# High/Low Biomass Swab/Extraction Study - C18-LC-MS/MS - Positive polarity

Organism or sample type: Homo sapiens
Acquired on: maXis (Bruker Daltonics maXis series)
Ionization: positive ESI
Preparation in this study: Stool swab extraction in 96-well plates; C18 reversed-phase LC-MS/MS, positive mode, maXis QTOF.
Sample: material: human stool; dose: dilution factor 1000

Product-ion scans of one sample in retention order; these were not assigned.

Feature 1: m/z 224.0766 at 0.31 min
80.945/999
81.946/244
96.940/244
97.969/236
98.956/700
106.960/198
108.955/179
109.974/232
116.968/461
118.968/181
122.976/212
124.971/658
125.969/183
126.961/268
126.985/195
136.985/176
140.987/172
141.986/179
142.982/948
143.984/398
144.960/196
144.999/574
153.001/171
154.992/162
167.996/171
171.014/447
207.032/207
209.014/196

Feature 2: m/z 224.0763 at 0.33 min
80.945/361
82.943/79
94.959/108
98.955/413
106.960/101
108.976/92
116.965/306
122.976/137
124.971/449
125.976/78
126.985/158
134.967/83
136.953/89
140.986/211
141.985/88
142.981/999
143.985/140
144.961/176
144.997/261
152.978/168
153.976/83
156.998/159
168.997/125
170.018/81
171.013/201
173.027/101
189.019/77
209.012/93

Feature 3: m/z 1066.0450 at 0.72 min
134.990/91
142.910/111
143.031/111
145.047/999
146.074/117
447.402/127
543.951/87
548.221/87
582.885/93
608.792/89
616.364/123
652.976/93
705.244/95
725.802/137
729.518/91
744.316/111
750.964/91
757.018/97
779.771/93
873.018/113
877.629/117
882.837/109
884.120/95
897.500/91
921.734/97
943.994/468
945.007/109
1005.947/145

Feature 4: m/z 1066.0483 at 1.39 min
84.958/98
145.048/999
146.049/76
254.107/92
421.327/69
487.454/94
507.003/80
550.816/74
656.251/62
661.752/66
704.858/85
724.757/70
731.210/74
739.480/71
749.047/87
758.631/69
798.304/81
820.844/74
829.731/64
831.008/70
866.720/76
882.205/81
882.707/71
886.970/112
943.989/318
944.991/132
985.035/63
991.873/77

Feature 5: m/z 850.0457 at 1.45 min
143.057/100
183.944/127
254.110/116
269.951/120
284.890/96
358.043/96
445.188/112
489.533/114
490.963/109
561.929/101
571.266/98
572.288/85
584.931/101
598.865/87
620.294/164
628.590/98
666.481/90
675.977/122
679.700/85
683.333/87
683.900/129
692.913/87
693.007/90
731.350/118
747.410/100
807.998/999
809.004/144
809.993/83

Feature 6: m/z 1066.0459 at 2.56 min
145.048/999
146.048/146
161.025/124
170.077/124
220.119/109
243.075/100
345.276/115
442.880/131
459.513/113
509.908/94
542.547/122
610.347/96
612.850/90
708.918/105
719.474/131
727.817/113
759.985/96
791.103/105
831.949/92
848.099/111
924.941/144
926.012/96
928.888/116
943.989/460
944.988/325
945.998/131
1005.945/96
1039.960/98

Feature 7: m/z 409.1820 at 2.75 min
84.956/111
116.088/97
124.040/101
130.084/99
145.107/122
158.986/210
165.073/111
169.108/96
185.945/101
186.050/131
194.003/104
238.058/104
254.957/107
258.963/99
266.948/102
288.917/114
306.961/110
313.214/101
318.928/101
323.227/193
331.167/99
345.154/110
348.290/145
349.189/388
350.190/193
382.189/102
407.190/999
409.184/564

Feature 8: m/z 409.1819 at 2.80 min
102.029/127
119.004/117
120.992/120
140.925/112
140.983/104
155.089/115
161.980/127
189.045/175
228.858/104
237.932/123
253.066/115
255.090/118
257.940/142
271.855/107
277.046/118
277.103/118
282.887/130
283.954/138
296.909/112
301.883/112
316.066/138
327.927/109
349.042/118
349.187/456
349.250/105
350.183/199
407.190/620
409.183/999

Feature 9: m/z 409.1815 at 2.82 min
107.087/113
133.036/93
136.960/106
149.931/90
174.905/106
177.170/102
193.076/100
207.086/93
216.925/96
228.954/113
233.071/113
237.117/109
239.111/100
263.916/110
270.964/113
278.892/97
291.973/110
299.229/106
315.978/93
341.236/148
341.687/96
342.233/97
347.296/120
349.183/458
361.188/99
365.154/109
407.189/999
409.185/628

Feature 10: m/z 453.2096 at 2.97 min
156.994/85
161.133/60
234.941/66
234.964/59
236.930/79
240.897/58
277.086/60
283.887/58
286.260/64
291.892/65
304.028/63
305.889/59
318.928/56
318.967/59
322.927/59
329.179/59
341.239/57
346.133/57
349.901/64
365.143/61
365.173/79
367.132/58
369.054/59
393.211/225
394.221/88
409.025/75
451.216/668
453.210/999

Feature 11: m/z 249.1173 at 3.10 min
82.982/149
100.991/744
119.003/306
125.034/115
126.044/133
139.049/282
142.962/122
142.999/111
145.018/999
161.065/425
163.026/587
174.072/162
181.038/220
182.996/119
183.079/306
187.022/172
188.030/115
189.044/819
196.082/168
203.055/115
205.091/651
207.054/559
225.066/143
227.103/619
231.054/164
233.071/973
234.071/319
249.117/375

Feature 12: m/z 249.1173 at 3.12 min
81.987/103
100.991/305
113.037/156
115.010/147
119.001/105
126.044/202
139.050/417
145.017/799
146.020/135
148.056/164
161.064/568
163.027/752
164.038/136
174.083/130
177.043/100
181.039/189
183.078/333
189.044/999
196.081/137
205.043/131
205.092/231
207.053/779
208.056/124
209.057/103
225.067/184
227.103/311
233.071/752
249.118/268

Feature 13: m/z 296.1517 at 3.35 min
84.962/999
92.058/659
95.085/783
100.990/659
104.952/628
111.119/669
115.053/628
124.969/628
136.905/639
138.037/741
139.114/721
142.984/711
149.095/628
159.967/752
172.008/659
175.013/628
182.929/711
189.042/979
195.110/741
206.952/639
207.049/649
207.069/731
233.069/721
237.145/752
271.944/659
281.114/628
284.052/639
293.142/700

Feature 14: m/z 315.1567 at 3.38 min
98.986/213
100.991/194
134.964/159
139.052/315
145.016/616
152.059/183
161.065/555
163.028/293
172.096/138
174.071/351
179.027/124
183.078/513
189.043/599
196.086/375
207.055/486
215.061/171
218.099/253
227.105/205
233.071/856
240.113/209
249.114/283
251.081/693
262.126/175
271.129/237
277.096/584
278.101/134
293.143/506
315.155/999

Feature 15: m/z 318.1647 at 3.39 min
98.978/351
98.990/364
105.033/673
107.070/339
120.026/343
142.979/410
145.143/355
146.018/393
149.046/355
152.065/330
154.941/330
161.012/510
163.024/999
175.057/351
179.019/560
185.078/351
189.043/711
190.052/380
193.063/447
197.083/522
199.100/334
207.055/405
227.099/376
233.076/485
234.073/326
262.124/351
277.096/405
315.662/790

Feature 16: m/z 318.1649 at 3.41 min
84.964/640
87.043/570
116.968/648
131.087/702
137.049/562
139.060/593
146.019/671
147.024/546
159.021/999
161.013/851
161.068/648
163.028/937
169.942/546
171.072/546
172.983/640
174.069/624
179.022/913
193.034/624
196.085/570
196.992/796
217.094/601
220.966/601
234.074/898
234.985/593
263.106/570
272.150/570
315.657/773
316.158/593

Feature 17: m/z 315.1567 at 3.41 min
81.960/210
98.984/500
134.968/180
139.051/265
143.003/212
145.017/334
152.060/303
159.020/411
161.066/312
163.027/372
172.099/179
177.029/318
181.038/179
183.079/428
189.043/505
194.995/323
196.086/184
207.054/599
218.098/193
227.105/187
233.072/994
234.073/223
240.111/195
251.081/276
259.086/232
277.095/284
293.143/563
315.155/999

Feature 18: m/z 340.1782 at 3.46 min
98.987/356
114.013/369
126.041/369
133.085/490
144.074/356
148.029/329
161.063/369
161.983/468
177.112/567
180.045/360
187.012/324
189.043/999
194.954/310
205.097/324
207.006/329
225.950/315
234.964/333
237.056/364
245.078/333
251.083/356
284.149/504
315.151/495
330.665/342
331.214/428
337.167/324
337.672/671
338.171/405
340.181/536

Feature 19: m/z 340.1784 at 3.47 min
89.060/776
98.972/540
111.042/434
121.994/459
130.042/496
133.084/459
150.975/472
161.068/440
168.995/999
171.087/440
173.139/434
176.065/447
182.958/440
189.041/559
207.059/559
215.930/546
218.045/484
219.954/472
233.070/627
240.108/416
243.894/416
261.953/707
277.097/670
295.192/589
320.706/434
337.669/677
338.171/677
340.180/763

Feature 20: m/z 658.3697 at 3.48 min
107.054/26
133.091/26
172.105/20
177.114/19
183.152/17
189.051/19
219.123/16
222.097/18
230.111/18
288.009/20
325.204/17
357.916/18
408.487/18
425.196/21
438.744/18
463.249/17
494.768/24
501.841/18
516.817/20
526.516/18
563.259/18
567.409/17
595.586/18
608.296/24
650.002/19
655.182/24
656.345/29
658.369/999

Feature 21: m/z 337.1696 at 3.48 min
89.967/301
98.990/319
104.033/280
111.075/350
119.000/305
123.081/238
138.047/298
145.019/238
151.041/231
161.043/319
161.063/543
163.029/487
172.097/242
174.071/480
181.041/231
183.075/487
186.941/231
189.042/659
207.055/333
233.042/256
233.070/999
251.082/624
251.951/242
255.898/252
263.103/333
277.093/438
315.154/421
337.166/645

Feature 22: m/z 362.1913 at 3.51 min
86.061/265
89.065/255
111.042/422
133.087/302
143.105/230
146.021/240
150.091/300
157.101/788
168.996/271
180.103/290
187.077/246
189.041/277
196.086/290
199.152/318
202.122/353
209.048/268
218.096/233
220.090/271
222.924/259
233.066/419
248.156/233
251.077/318
277.096/328
284.199/340
301.138/438
359.685/397
360.186/378
362.191/999

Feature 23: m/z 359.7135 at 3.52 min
89.061/999
102.067/533
121.030/273
133.086/270
139.058/263
145.017/513
161.060/450
174.072/926
177.110/659
185.035/283
189.043/863
196.084/383
205.089/340
207.051/500
218.095/270
227.101/313
233.068/802
234.071/300
240.110/596
251.079/490
262.127/300
277.100/799
293.146/380
315.158/403
321.130/490
331.168/443
337.170/416
337.672/356

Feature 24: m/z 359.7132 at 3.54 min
89.064/339
98.982/260
100.991/256
119.005/385
130.061/245
133.085/679
145.015/456
161.066/452
170.944/260
174.074/275
177.112/373
189.045/354
190.049/268
196.089/603
196.996/366
205.089/249
207.056/524
233.073/999
237.886/264
259.084/396
260.953/336
262.121/460
277.096/573
303.145/332
315.157/430
321.121/441
337.170/520
337.672/362

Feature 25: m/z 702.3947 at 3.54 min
120.080/44
143.117/40
173.103/37
201.083/46
212.094/44
238.076/39
267.172/34
287.102/40
300.045/42
405.227/35
419.965/33
440.061/33
457.096/40
460.148/35
463.909/85
482.743/35
503.094/33
532.844/44
534.993/33
538.746/33
539.939/38
540.946/49
541.524/37
542.783/37
547.495/33
601.666/44
622.727/33
702.396/999

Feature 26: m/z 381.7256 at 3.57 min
89.060/867
113.041/348
133.085/999
134.088/316
140.987/345
145.019/405
155.065/316
174.072/441
177.114/388
183.078/547
189.043/530
196.085/455
205.090/370
207.053/334
214.120/316
218.100/601
233.069/725
234.074/363
240.111/658
249.113/348
251.082/430
262.127/533
277.096/516
313.208/537
337.170/576
341.236/420
359.184/405
374.709/398

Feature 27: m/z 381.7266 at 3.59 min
82.017/423
125.025/387
133.088/851
144.074/367
145.017/667
150.143/428
160.932/367
161.063/397
174.074/464
177.114/734
180.107/428
189.040/494
196.089/805
207.054/474
233.070/999
234.073/382
240.111/729
242.938/377
245.071/418
245.093/382
251.079/647
262.125/785
264.938/403
277.098/581
313.213/372
321.122/413
341.237/474
359.181/530

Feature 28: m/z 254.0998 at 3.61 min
87.046/144
98.988/999
99.993/180
103.008/119
104.909/101
116.011/131
116.994/137
121.965/126
131.090/128
134.964/270
135.004/103
136.962/124
152.974/191
154.968/216
159.018/257
160.123/119
161.098/112
170.978/157
172.099/292
177.033/196
179.914/128
185.130/110
187.033/139
194.994/142
210.987/121
213.135/151
218.053/101
227.057/115

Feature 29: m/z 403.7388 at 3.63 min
89.061/999
100.989/478
133.087/314
134.091/298
144.077/430
161.064/279
162.074/294
177.112/493
196.040/283
196.084/474
212.100/326
218.099/322
221.144/402
224.902/322
233.071/697
240.113/330
249.120/302
251.079/442
277.096/390
278.097/279
294.823/279
296.077/275
318.932/306
333.240/322
349.146/294
359.170/358
365.150/283
366.155/322

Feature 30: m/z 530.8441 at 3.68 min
112.077/177
164.106/147
172.098/151
176.105/140
179.117/158
190.121/195
200.129/122
202.125/143
216.143/136
239.151/174
242.151/424
255.159/999
261.159/236
267.183/211
268.170/373
281.173/285
287.171/202
297.685/145
309.208/454
309.709/377
310.688/218
323.701/196
324.204/194
346.217/158
351.725/128
366.225/145
419.264/144
457.280/141

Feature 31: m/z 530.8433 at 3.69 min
98.061/148
150.092/138
164.109/199
176.107/172
190.122/109
200.124/112
209.125/106
224.152/169
228.141/122
235.145/263
242.153/185
255.159/515
256.164/118
261.157/106
265.197/115
267.180/154
268.170/999
281.176/206
287.172/145
290.189/106
309.207/370
309.709/223
310.696/328
311.200/348
323.700/371
324.204/203
339.206/113
366.231/210

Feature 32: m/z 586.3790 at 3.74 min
86.059/360
98.988/145
151.092/159
159.118/190
197.130/158
202.124/150
242.151/510
255.161/999
268.169/345
279.689/301
281.176/213
287.178/189
298.186/224
310.693/311
311.195/258
322.213/506
322.717/190
323.213/176
323.702/411
324.208/481
336.708/383
364.742/264
365.247/315
366.734/176
379.237/230
408.759/190
413.804/153
577.372/158

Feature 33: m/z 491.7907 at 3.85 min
89.060/556
131.071/448
133.087/999
144.078/270
145.078/307
146.094/261
147.118/274
158.998/286
166.088/261
179.024/560
180.103/419
189.041/274
207.053/444
215.145/270
225.066/294
251.078/394
254.944/282
261.125/286
270.935/261
284.142/344
300.944/365
305.177/286
370.943/270
372.684/311
385.195/282
408.940/286
454.735/274
469.252/464

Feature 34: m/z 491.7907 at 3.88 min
87.043/276
89.061/344
100.974/292
102.065/288
133.086/523
144.077/496
146.090/288
163.031/272
174.077/276
177.115/999
178.119/284
210.114/320
220.101/348
233.080/336
238.945/324
240.110/591
262.117/284
267.038/268
292.908/400
294.076/268
314.936/288
335.952/280
338.951/292
348.734/300
390.755/340
435.232/280
437.241/356
456.687/312

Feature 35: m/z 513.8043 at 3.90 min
80.056/199
87.047/152
89.061/901
102.069/312
133.085/999
142.037/152
144.075/457
145.078/160
152.059/169
177.113/700
221.137/365
240.115/169
245.103/177
251.084/158
262.125/162
279.839/166
284.139/162
287.145/149
310.923/184
321.015/154
390.472/169
392.029/149
404.710/173
430.508/179
491.260/258
491.777/231
507.284/211

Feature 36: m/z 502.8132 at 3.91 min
89.058/243
90.065/162
124.082/365
133.086/999
177.111/211
209.134/140
226.147/164
248.131/142
261.160/154
261.843/180
268.170/136
272.843/142
282.973/166
287.179/142
298.191/144
301.845/142
318.866/164
323.704/221
327.204/190
342.242/178
355.885/144
356.221/138
359.250/306
366.717/144
378.281/172
389.251/170
392.738/138
441.295/178

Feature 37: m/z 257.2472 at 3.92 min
95.083/101
98.885/120
98.986/999
99.981/128
102.979/209
116.996/139
119.082/111
134.964/253
136.958/280
139.005/100
141.064/85
154.973/117
172.925/90
172.989/100
173.094/114
176.055/95
177.031/115
182.069/92
184.119/85
190.977/112
194.942/115
196.938/87
198.097/96
198.133/89
219.017/85
229.098/98
240.136/85
242.139/92

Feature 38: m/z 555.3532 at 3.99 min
89.059/551
102.066/222
111.074/86
124.081/223
133.086/999
144.074/301
155.102/101
161.060/89
166.091/107
175.098/143
177.112/712
188.103/110
189.044/130
190.121/147
199.125/179
221.138/388
240.116/173
262.125/153
272.104/87
305.159/109
309.192/130
366.147/100
419.231/125
435.224/99
463.259/103
481.257/97
503.312/85
535.785/146

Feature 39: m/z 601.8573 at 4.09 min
80.055/69
87.047/134
89.059/408
102.067/227
111.073/73
117.090/59
124.081/258
131.071/94
133.086/999
134.089/88
144.078/293
146.094/76
155.101/96
159.101/50
166.090/129
175.096/65
177.111/595
188.103/138
199.093/46
199.127/68
210.115/65
221.138/157
265.169/82
283.173/53
375.199/81
435.224/46
437.238/83
523.278/51

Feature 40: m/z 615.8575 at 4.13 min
89.060/527
102.068/546
115.072/95
124.081/248
131.071/119
133.085/915
134.088/120
144.077/425
146.098/178
155.102/100
159.097/117
166.090/147
172.095/142
175.098/118
177.112/999
178.116/140
188.103/150
199.097/157
221.141/232
233.133/95
243.115/102
277.098/126
288.153/93
331.171/104
397.259/95
437.236/107
463.252/142
525.289/95

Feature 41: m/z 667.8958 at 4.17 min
89.060/275
102.067/110
124.081/123
131.069/53
133.086/999
134.090/76
144.077/389
155.100/127
166.089/176
168.108/50
175.096/48
177.112/525
178.117/56
188.104/192
199.094/59
199.124/73
210.115/99
221.139/323
232.132/86
265.165/83
287.147/40
309.190/42
463.252/47
523.267/51
551.302/40
613.340/54
657.364/56

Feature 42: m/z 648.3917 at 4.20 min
80.055/47
87.042/131
89.060/306
90.063/43
102.066/364
111.074/83
124.080/215
133.086/999
134.088/55
142.096/43
144.078/133
146.092/154
155.098/68
166.091/63
168.104/63
177.112/592
178.119/44
190.120/62
199.125/65
221.139/151
239.148/55
283.158/39
306.856/39
595.343/57
645.357/83
645.850/106
646.358/73
646.855/42

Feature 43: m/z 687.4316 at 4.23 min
80.054/55
89.060/403
90.064/67
102.067/219
124.081/147
131.071/75
133.086/999
134.089/85
144.077/333
146.094/84
155.098/104
159.105/55
166.089/256
175.096/72
177.112/778
178.117/56
188.104/204
199.125/86
210.115/117
219.124/63
221.138/293
232.130/74
239.148/49
243.154/70
254.142/57
265.163/76
331.175/55
569.316/67

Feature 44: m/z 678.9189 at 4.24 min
87.042/90
89.060/685
102.068/180
117.091/114
124.081/265
133.085/999
134.091/59
135.095/53
144.077/114
146.092/110
154.101/53
155.097/202
175.098/94
177.112/633
178.114/104
199.093/57
199.124/84
210.118/112
221.138/261
265.164/75
353.207/57
454.006/57
459.696/65
479.254/64
507.271/66
551.311/69
594.194/56
605.685/54

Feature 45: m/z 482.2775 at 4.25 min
89.060/774
102.067/260
124.080/203
133.086/999
139.054/151
144.077/383
146.093/156
152.060/135
166.090/171
174.072/237
177.112/750
189.043/136
196.086/395
207.055/186
218.100/134
221.138/311
233.069/353
240.114/139
277.096/258
321.123/132
349.178/137

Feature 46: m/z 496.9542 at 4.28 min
89.060/688
102.068/505
124.081/221
133.086/999
144.077/387
152.060/159
166.090/172
174.072/178
177.112/688
188.103/106
189.046/118
196.087/156
218.098/133
221.137/162
233.070/254
240.113/128
277.096/192
349.182/113
437.235/130
481.264/112

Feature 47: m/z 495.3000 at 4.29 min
80.054/118
89.061/474
102.067/463
124.081/190
133.086/999
134.090/113
144.077/334
152.059/120
166.089/148
174.072/187
177.112/543
188.103/108
189.045/94
196.087/184
210.117/94
218.099/103
221.139/189
233.071/163
251.080/110
262.123/93
277.095/143
321.123/92

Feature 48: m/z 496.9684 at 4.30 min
80.054/116
89.060/639
102.068/332
117.092/96
124.080/256
133.086/999
134.090/115
137.063/102
144.076/288
146.095/179
166.090/163
174.073/125
177.112/398
189.045/89
196.085/99
218.098/134
221.139/164
233.071/176
262.127/90
277.096/124
303.143/88
349.182/123
437.236/106
481.263/118

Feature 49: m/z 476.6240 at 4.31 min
80.054/168
89.061/999
102.067/618
111.070/322
113.058/177
120.050/195
124.080/708
133.085/995
137.023/186
140.049/168
152.067/231
161.065/172
177.112/372
178.121/199
189.043/235
193.063/217
233.072/193
251.080/242
295.194/181
307.142/168
312.050/168
313.206/280
315.159/175
321.121/170
331.214/177
373.232/204
376.343/170
459.892/190

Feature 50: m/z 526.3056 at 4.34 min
89.060/599
102.068/497
124.081/249
133.086/999
144.077/357
152.060/90
166.090/263
174.072/138
177.113/756
188.103/240
196.087/93
210.117/106
218.100/89
221.138/174
232.128/85
233.070/130
277.095/114
375.200/87
393.208/99
481.262/104

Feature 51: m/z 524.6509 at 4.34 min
80.054/73
89.059/387
102.068/470
124.080/262
133.087/999
144.077/280
152.060/97
166.090/215
174.073/142
177.112/611
188.103/145
196.087/102
210.116/97
218.098/86
221.138/167
233.068/88
240.112/72
243.119/80
277.097/81
287.148/74
437.237/96
481.262/100
